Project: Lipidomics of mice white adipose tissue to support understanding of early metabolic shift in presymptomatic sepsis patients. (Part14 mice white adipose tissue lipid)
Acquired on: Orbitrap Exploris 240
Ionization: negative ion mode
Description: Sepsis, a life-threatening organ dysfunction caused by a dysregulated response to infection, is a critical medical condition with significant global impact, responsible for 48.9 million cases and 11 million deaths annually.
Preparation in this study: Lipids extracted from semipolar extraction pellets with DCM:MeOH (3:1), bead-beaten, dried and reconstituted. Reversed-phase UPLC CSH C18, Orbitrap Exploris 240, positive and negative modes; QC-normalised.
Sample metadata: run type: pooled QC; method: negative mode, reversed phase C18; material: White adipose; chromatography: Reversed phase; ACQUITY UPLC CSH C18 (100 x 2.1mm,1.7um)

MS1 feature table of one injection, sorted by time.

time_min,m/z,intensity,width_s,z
8.78,833.189,1.2e6,11,1
8.78,1007.146,7.7e5,18,1
8.78,714.508,6.7e5,9,1
8.78,748.528,5.7e5,10,1
8.78,521.082,5.5e5,10,-
8.78,896.188,5.5e5,11,1
8.78,951.166,3.9e5,11,1
8.79,947.181,1.5e6,14,1
8.79,881.193,4.6e5,11,-
8.79,747.136,4.5e5,12,1
8.79,960.052,4.4e5,11,1
8.79,958.059,3.6e5,13,-
8.81,869.165,8.4e5,11,1
8.82,880.195,5.4e5,11,-
8.82,891.176,3.8e5,15,-
8.82,892.175,3.7e5,14,-
8.82,242.943,3.2e5,72,-
8.83,922.076,4.0e5,10,1
8.83,815.178,3.1e5,10,-
8.84,932.101,4.1e5,9,1
8.90,764.523,3.5e5,14,1
8.92,672.497,2.4e6,11,1
8.92,816.575,6.8e5,11,1
8.94,1255.998,4.9e5,11,1
8.94,984.042,3.2e5,9,1
8.98,1268.026,1.0e6,10,1
8.98,1257.997,7.4e5,13,1
8.98,1266.028,7.4e5,11,1
8.98,1247.103,5.8e5,11,1
8.98,992.072,4.9e5,9,1
8.98,1148.125,3.8e5,11,-
8.98,982.043,3.7e5,8,-
8.99,893.155,2.9e6,9,1
8.99,803.105,1.5e6,7,1
8.99,995.076,1.3e6,11,-
8.99,929.132,7.3e5,9,1
8.99,1199.120,3.4e5,9,1
9.00,1013.088,1.4e6,10,1
9.00,1131.133,1.1e6,9,1
9.00,784.354,4.6e5,9,1
9.00,1150.123,4.4e5,8,1
9.00,967.180,4.4e5,16,1
9.01,774.325,7.8e5,9,1
9.01,1149.125,3.8e5,9,-
9.01,703.496,3.4e5,8,1
9.03,920.457,3.4e5,10,1
9.04,790.500,1.1e6,9,1
9.04,1103.141,3.3e5,11,-
9.05,854.591,7.2e5,11,-
9.06,852.470,6.7e5,9,1
9.07,1030.159,6.2e5,13,-
9.07,937.111,3.4e5,12,-
9.07,936.203,3.1e5,9,-
9.08,655.068,5.2e5,8,1
9.08,892.192,4.6e5,12,-
9.08,855.594,4.0e5,11,1
9.08,1012.120,3.2e5,10,-
9.10,970.203,2.7e6,10,1
9.10,933.204,6.2e5,9,1
9.10,746.119,3.6e5,7,1
9.10,981.113,3.5e5,13,-
9.11,996.094,3.3e6,8,1
9.11,945.182,2.7e6,10,1
9.11,943.184,2.4e6,10,1
9.11,461.116,1.2e6,11,1
9.11,889.197,1.1e6,10,1
9.11,863.162,7.6e5,9,1
9.11,507.121,5.6e5,11,-
9.11,1004.132,4.6e5,8,1
9.11,203.087,3.2e5,16,-
9.12,977.171,2.1e6,8,1
9.12,775.596,1.4e6,10,1
9.12,935.112,3.7e5,14,1
9.12,788.581,3.5e5,11,1
9.14,878.591,1.8e6,10,1
9.14,891.196,7.7e5,10,-
9.15,752.522,4.0e5,8,-
9.15,1037.098,3.3e5,11,-
9.16,957.119,7.6e5,12,-
9.16,667.141,6.9e5,13,1
9.17,1198.029,3.1e5,14,1
9.18,1071.167,8.2e5,16,1
9.18,1045.176,4.2e5,14,-
9.18,1043.179,3.3e5,12,-
9.19,953.122,3.0e6,12,1
9.19,801.126,5.9e5,10,-
9.19,982.115,3.3e5,12,-
9.19,239.949,3.2e5,22,-
9.20,748.528,2.3e6,16,1
9.20,802.127,4.9e5,9,1
9.20,1044.176,3.7e5,14,-
9.20,1134.059,3.6e5,11,1
9.20,958.119,3.5e5,10,1
9.20,1142.086,3.2e5,13,1
9.23,207.837,3.5e5,18,-
9.23,205.840,3.4e5,22,-
9.24,210.950,5.7e5,69,-
9.25,206.973,3.2e6,47,-
9.25,846.547,4.6e5,11,1
9.26,221.025,5.0e5,41,-
